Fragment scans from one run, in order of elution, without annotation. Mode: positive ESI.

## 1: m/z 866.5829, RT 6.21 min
mass/charge = 104.1122 120.0820 415.2224 416.2260 417.2307 445.2867 452.3075 473.2361 474.2933 475.2937 476.3095 477.3074 516.3084 517.3157
intensity = 20 4 26 3 5 3 7 4 100 14 62 8 14 4

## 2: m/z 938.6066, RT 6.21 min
mass/charge = 86.1013 104.1119 129.1032 164.0868 230.1083 452.3094 457.2291 474.2872 476.3165 495.3241 516.3016 517.3066 518.3083 546.3209
intensity = 5 25 6 4 4 8 13 13 7 5 100 35 8 4

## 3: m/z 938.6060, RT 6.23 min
mass/charge = 87.0609 104.1101 222.1012 320.1932 429.1895 457.2248 458.2384 494.3094 516.3049 517.3098 518.3126 540.3079 577.3239 848.1379
intensity = 5 38 7 5 5 12 9 13 100 26 11 10 5 5

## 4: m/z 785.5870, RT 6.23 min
mass/charge = 104.1102 110.0780 129.1021 159.0954 184.0752 185.0763 357.2781 359.2838 393.2647 415.2190 457.2365 474.2872 476.3162 516.3002
intensity = 7 7 5 6 100 9 77 6 7 19 16 16 10 23

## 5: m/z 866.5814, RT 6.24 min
mass/charge = 104.1063 184.0806 337.2714 338.2750 435.1930 452.3102 474.2912 475.2959 476.3108 477.3046 478.2922 494.3215 516.3047 517.3198
intensity = 13 12 100 12 8 8 97 19 24 14 14 8 13 7

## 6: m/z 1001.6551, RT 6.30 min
mass/charge = 104.1114 184.0745 480.3421 482.3208 483.3186 504.3044 520.3348 521.3407 522.3458 542.3191 543.3273 566.3221 606.3439 1001.6591
intensity = 19 100 21 30 6 9 64 22 8 26 8 15 8 10

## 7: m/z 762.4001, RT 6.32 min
mass/charge = 122.0632 134.0611 140.0726 152.0728 184.0744 188.0935 220.0387 276.0616 393.2622 438.2983 516.3066 517.3111 546.3163 564.3255
intensity = 15 7 8 22 13 8 15 15 8 9 100 27 12 10

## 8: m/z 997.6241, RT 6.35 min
mass/charge = 104.1111 184.0749 478.3244 520.3380 521.3409 542.3203
intensity = 4 11 7 100 30 4

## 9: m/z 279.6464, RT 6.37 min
mass/charge = 86.1013 104.1060 112.9937 125.0027 131.0067 149.0123 184.0740 190.9645 198.9678 210.9693 216.9783 220.9712 228.9777 240.1013
intensity = 10 16 8 18 18 13 100 9 12 8 25 6 7 8

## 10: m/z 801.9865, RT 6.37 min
mass/charge = 104.1114 483.2435 520.3353 542.3201 543.3233 544.3312
intensity = 17 8 13 100 24 6

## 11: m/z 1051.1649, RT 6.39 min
mass/charge = 104.1117 468.3475 520.3362 521.3384 522.3475 542.3165 543.3237 544.3276 568.3336 569.3448 590.3187 1039.6665 1040.6660 1041.6730
intensity = 6 4 100 36 5 52 18 5 4 6 5 35 17 10

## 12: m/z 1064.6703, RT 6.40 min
mass/charge = 104.1110 184.0737 483.2464 520.3359 521.3405 542.3187 543.3221 544.3344 545.3394 1061.6562 1062.6539 1064.6724
intensity = 18 4 9 31 10 100 28 28 8 17 11 6

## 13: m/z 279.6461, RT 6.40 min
mass/charge = 86.1034 104.1138 107.0901 112.9933 125.0047 162.9478 166.0618 167.0229 184.0740 190.9606 216.9794 228.9878 244.0218 258.0402
intensity = 16 15 12 18 15 12 18 13 100 15 16 8 9 9

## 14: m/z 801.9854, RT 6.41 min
mass/charge = 104.1119 105.1161 185.0749 483.2415 490.3200 500.3144 520.3400 534.3541 542.3181 543.3237 544.3265 545.3220 566.3184 590.3354
intensity = 27 5 4 13 14 4 10 4 100 29 10 4 4 4

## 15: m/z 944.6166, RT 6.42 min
mass/charge = 104.1104 184.0764 468.3444 520.3362 521.3437 522.3392 542.3138
intensity = 9 8 14 100 33 7 10

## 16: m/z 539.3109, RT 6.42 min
mass/charge = 104.1110 146.9843 337.2689 483.2460 484.2496
intensity = 35 8 4 100 8

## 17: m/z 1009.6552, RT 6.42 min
mass/charge = 104.1107 184.0731 431.2510 468.3429 483.2404 490.3221 491.3333 494.3249 520.3369 522.3358 542.2556 542.3220 543.3209 1009.6534
intensity = 35 10 8 12 10 49 10 12 38 5 6 100 35 14

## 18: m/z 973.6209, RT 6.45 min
mass/charge = 104.1096 184.0751 452.3132 454.3280 466.3217 488.3058 496.3364 502.3337 508.3338 520.3375 521.3415 522.3620 542.3197 543.3212
intensity = 12 39 7 9 26 9 19 7 9 100 29 8 26 10

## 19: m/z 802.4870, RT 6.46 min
mass/charge = 104.1109 136.0758 146.9802 203.0010 459.2428 466.3293 488.3076 489.3174 518.3168 542.3200 543.3129 544.3241 568.3458 590.3293
intensity = 36 5 6 5 9 7 14 10 40 100 19 7 5 6

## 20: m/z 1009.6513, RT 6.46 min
mass/charge = 104.1096 184.0750 466.3271 483.2470 488.3077 489.3184 496.3409 518.3163 519.3288 520.3369 542.3223 543.3245 544.3222 1007.6556
intensity = 25 27 16 13 49 14 22 67 23 32 100 26 11 16

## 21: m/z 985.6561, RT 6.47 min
mass/charge = 104.1117 184.0741 466.3257 467.3282 468.3432 488.3108 494.3182 496.3346 518.3182 519.3229 520.3386 521.3404 542.3170 985.6632
intensity = 18 40 57 12 9 15 7 23 54 16 100 35 8 16

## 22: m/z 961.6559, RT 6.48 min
mass/charge = 104.1104 184.0746 185.0793 466.3262 467.3300 468.3408 496.3375 497.3409 498.3426 518.3226 542.3180 961.6622
intensity = 6 100 12 47 9 9 82 43 8 9 7 16

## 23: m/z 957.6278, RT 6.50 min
mass/charge = 184.0745 185.0763 466.3285 467.3263 494.3250 496.3356 497.3415 498.3534 506.3470 518.3163 519.3252 542.3181
intensity = 100 5 7 4 4 96 29 3 4 9 4 6

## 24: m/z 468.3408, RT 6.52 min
mass/charge = 86.1010 98.9914 104.1111 105.1144 125.0033 181.0262 184.0740 185.0762 240.1017 466.3241 468.3408
intensity = 7 4 56 3 33 29 100 6 13 19 7

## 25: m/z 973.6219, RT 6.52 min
mass/charge = 104.1111 184.0743 518.3204 519.3203 520.3373 521.3421 522.3445 542.3218
intensity = 6 12 16 4 100 26 6 3

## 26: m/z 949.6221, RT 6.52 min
mass/charge = 184.0748 185.0792 476.2641 494.3215 496.3366 497.3391 498.2578 498.3417 520.3378
intensity = 100 8 4 4 66 15 17 4 3

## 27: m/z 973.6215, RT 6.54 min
mass/charge = 104.1115 184.0721 496.3309 518.3199 519.3187 520.3373 521.3403 522.3474
intensity = 11 12 3 33 7 100 24 5

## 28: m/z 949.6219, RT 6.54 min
mass/charge = 104.1117 184.0741 496.3376 497.3407 498.2547 498.3425
intensity = 5 23 100 26 5 5

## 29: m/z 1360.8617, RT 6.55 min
mass/charge = 436.2812 454.2421 454.2899 455.2904 456.2914 496.3408 518.3104 907.5784 908.5717
intensity = 5 6 100 20 5 6 6 16 6

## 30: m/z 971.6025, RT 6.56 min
mass/charge = 104.1103 184.0738 459.2443 478.3257 496.3371 497.3415 518.3210 519.3246 520.3364 521.3362
intensity = 10 5 4 4 50 14 100 30 24 3

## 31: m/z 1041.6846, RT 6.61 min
mass/charge = 104.1113 184.0741 459.2470 496.3357 497.3413 518.3210 519.3280 520.3351 544.3329 545.3309 546.3547 547.3521 568.3303 1041.6801
intensity = 30 26 9 100 34 48 15 9 25 7 68 24 7 34

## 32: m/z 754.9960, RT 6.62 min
mass/charge = 104.1116 184.0740 459.2473 460.2527 478.3261 496.3369 497.3419 498.3456 518.3200 519.3231 520.3250
intensity = 19 13 15 4 5 94 26 4 100 29 4

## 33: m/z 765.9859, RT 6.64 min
mass/charge = 104.1107 184.0752 459.2447 496.3401 497.3456 518.3199 519.3248 520.3305 522.3570 544.3339
intensity = 25 11 10 22 5 100 28 6 9 6

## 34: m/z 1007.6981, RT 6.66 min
mass/charge = 104.1112 184.0750 258.1093 259.1100 459.2427 480.3409 481.3425 482.3479 496.3372 497.3412 512.3701 518.3198 519.3202 1007.7089
intensity = 14 10 100 7 6 28 7 4 62 28 6 35 7 18

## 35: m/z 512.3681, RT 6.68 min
mass/charge = 86.1004 104.1110 105.1127 125.0036 181.0283 184.0751 185.0781 240.1003 258.1104 259.1130 480.3416 481.3423
intensity = 8 100 5 26 15 72 4 16 61 8 24 9

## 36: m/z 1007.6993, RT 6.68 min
mass/charge = 104.1113 184.0751 258.1090 259.1082 438.2970 480.3417 481.3339 482.3596 496.3388 497.3407 518.3212 519.3218 522.3533 1007.6955
intensity = 37 30 82 6 48 36 6 6 100 29 56 19 6 10

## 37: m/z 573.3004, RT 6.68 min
mass/charge = 98.9890 104.1106 105.1121 109.1106 125.0066 155.0130 173.0178 184.0742 185.0772 239.2390 261.0387 313.2717 314.2736 445.2691
intensity = 6 9 3 3 4 20 4 33 4 11 5 100 22 5

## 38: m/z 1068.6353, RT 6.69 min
mass/charge = 104.1126 184.0725 459.2378 496.3372 497.3463 498.3459 518.3195 519.3070 570.3596
intensity = 7 8 3 100 33 3 10 4 3

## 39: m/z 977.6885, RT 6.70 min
mass/charge = 104.1309 184.1101 482.4509 483.4542 484.4563 496.4330 497.4367 498.4389 544.4388
intensity = 11 6 100 28 4 62 17 4 3

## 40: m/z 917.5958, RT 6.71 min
mass/charge = 104.1307 339.3522 438.3785 462.3831 480.3972 481.4015 482.4501 483.4538
intensity = 5 7 8 3 17 5 100 21

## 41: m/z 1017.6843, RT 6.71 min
mass/charge = 104.1315 184.1094 478.4130 482.4509 496.4326 497.4341 498.4380 504.4377 518.4193 520.4360 522.4531 523.4586 524.4611 625.5754
intensity = 15 18 4 6 100 23 7 7 5 6 87 28 5 6

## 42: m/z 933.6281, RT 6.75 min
mass/charge = 104.1311 184.1087 480.4349 482.4461 496.4300 497.4333 498.4388
intensity = 6 14 10 3 100 25 4

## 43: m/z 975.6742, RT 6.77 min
mass/charge = 104.1111 184.0754 480.3420 481.3449 482.3548 496.3367 497.3401 498.3434 502.3250 503.3260 975.6759
intensity = 10 7 100 29 10 83 23 4 8 4 34

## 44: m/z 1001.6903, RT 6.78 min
mass/charge = 104.1109 184.0734 480.3426 481.3462 482.3558 502.3229 504.3427 518.3196 522.3530 523.3574 524.3593 1001.6923
intensity = 9 5 100 26 12 4 3 4 96 28 5 48

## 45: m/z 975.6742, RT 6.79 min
mass/charge = 104.1106 184.0748 480.3422 481.3467 482.3578 496.3379 497.3408 498.3438 502.3247 522.3499 975.6770
intensity = 14 8 100 27 14 89 25 4 7 3 29

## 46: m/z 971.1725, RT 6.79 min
mass/charge = 104.1118 480.3429 481.3510 482.3534 483.3617 496.3391 502.3277 503.3268 504.3380 522.3550 544.3350 545.3464 959.6876 960.6783
intensity = 13 100 22 23 5 47 31 12 7 15 13 5 11 6

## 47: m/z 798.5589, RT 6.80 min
mass/charge = 104.1108 443.2516 444.2565 445.2655 502.3244 503.3264 504.3390 505.3376
intensity = 30 46 10 12 100 24 18 4

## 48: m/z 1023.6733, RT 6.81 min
mass/charge = 104.1109 480.3447 481.3451 482.3568 485.2648 496.3325 497.3414 502.3260 503.3279 504.3417 544.3357 545.3397 546.3389 1023.6750
intensity = 35 13 5 5 11 9 8 49 18 17 100 31 9 21

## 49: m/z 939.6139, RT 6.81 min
mass/charge = 104.1095 184.0702 443.2475 444.2600 480.3436 481.3414 482.3530 496.3372 497.3362 498.3395 502.3256 503.3286 504.3363 505.3376
intensity = 12 4 21 4 15 6 6 7 6 6 100 27 22 7

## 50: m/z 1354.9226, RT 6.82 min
mass/charge = 438.2955 480.3448 481.3466 482.3561 483.3628 502.3210 981.6712
intensity = 5 100 24 19 3 7 3

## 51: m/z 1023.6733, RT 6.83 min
mass/charge = 104.1090 443.2600 480.3435 485.2595 496.3402 502.3251 503.3301 504.3417 505.3442 522.3498 544.3354 545.3412 546.3560 1023.6788
intensity = 32 8 14 8 9 62 19 14 12 7 100 38 8 29

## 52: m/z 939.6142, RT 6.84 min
mass/charge = 104.1096 443.2509 480.3417 481.3461 482.3595 496.3360 497.3347 502.3248 503.3304 504.3375
intensity = 11 8 100 14 4 6 3 61 14 12

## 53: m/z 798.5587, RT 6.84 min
mass/charge = 104.1096 184.0775 443.2510 444.2477 445.2689 480.3505 502.2523 502.3243 503.3293 504.3416 505.3385 544.3321
intensity = 17 9 34 8 11 4 5 100 29 26 6 3

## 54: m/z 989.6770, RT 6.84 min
mass/charge = 104.1107 184.0726 480.3410 481.3476 482.3574 496.3382 502.3265 503.3325 504.3388 508.3745 522.3528 523.3545 524.3649 544.3310
intensity = 16 16 58 14 17 26 13 5 12 13 100 36 7 7

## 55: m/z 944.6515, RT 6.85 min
mass/charge = 104.1113 480.3413 481.3440 482.3521 483.3612 502.3223 508.3723
intensity = 3 100 28 13 4 3 5

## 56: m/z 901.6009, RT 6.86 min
mass/charge = 104.1118 266.2791 292.2938 420.2815 438.2960 439.2949 440.2902 446.3098 460.2782 464.3102 465.3141 480.3361 481.3458 502.3189
intensity = 8 7 7 10 79 15 7 7 6 100 23 6 5 14

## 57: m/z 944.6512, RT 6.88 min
mass/charge = 104.1120 480.3426 481.3452 482.3539 483.3592 508.3750 510.3529
intensity = 7 100 26 14 4 7 6

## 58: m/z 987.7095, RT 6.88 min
mass/charge = 104.1107 184.0724 480.3412 481.3439 482.3585 496.3369 502.3218 504.3367 508.3730 509.3759 510.3505 511.3515 522.3511 523.3550
intensity = 30 14 100 28 18 13 30 15 66 21 41 11 89 23

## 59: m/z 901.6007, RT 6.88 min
mass/charge = 104.1103 292.2950 420.2812 438.2951 439.2999 460.2722 464.3142 465.3170 466.3196 480.3397 502.3206 519.3137 530.3555 532.3263
intensity = 14 8 13 79 20 8 100 36 8 8 25 12 10 12

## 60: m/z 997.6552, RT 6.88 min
mass/charge = 104.1102 184.0755 480.3419 481.3527 502.3242 503.3268 504.3374 518.3209 519.3245 522.3544 530.3560 532.3343 544.3287 997.6614
intensity = 19 19 100 12 35 12 17 76 21 57 12 35 12 21

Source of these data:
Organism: Mus musculus
Mass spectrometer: maXis 4G
Treatment: glycocholic acid gavage
Material: stomach
Extract: methanol-water (7:3)
Dataset: Bile acids gavage experiment
Tags: bile acids, mice
Repository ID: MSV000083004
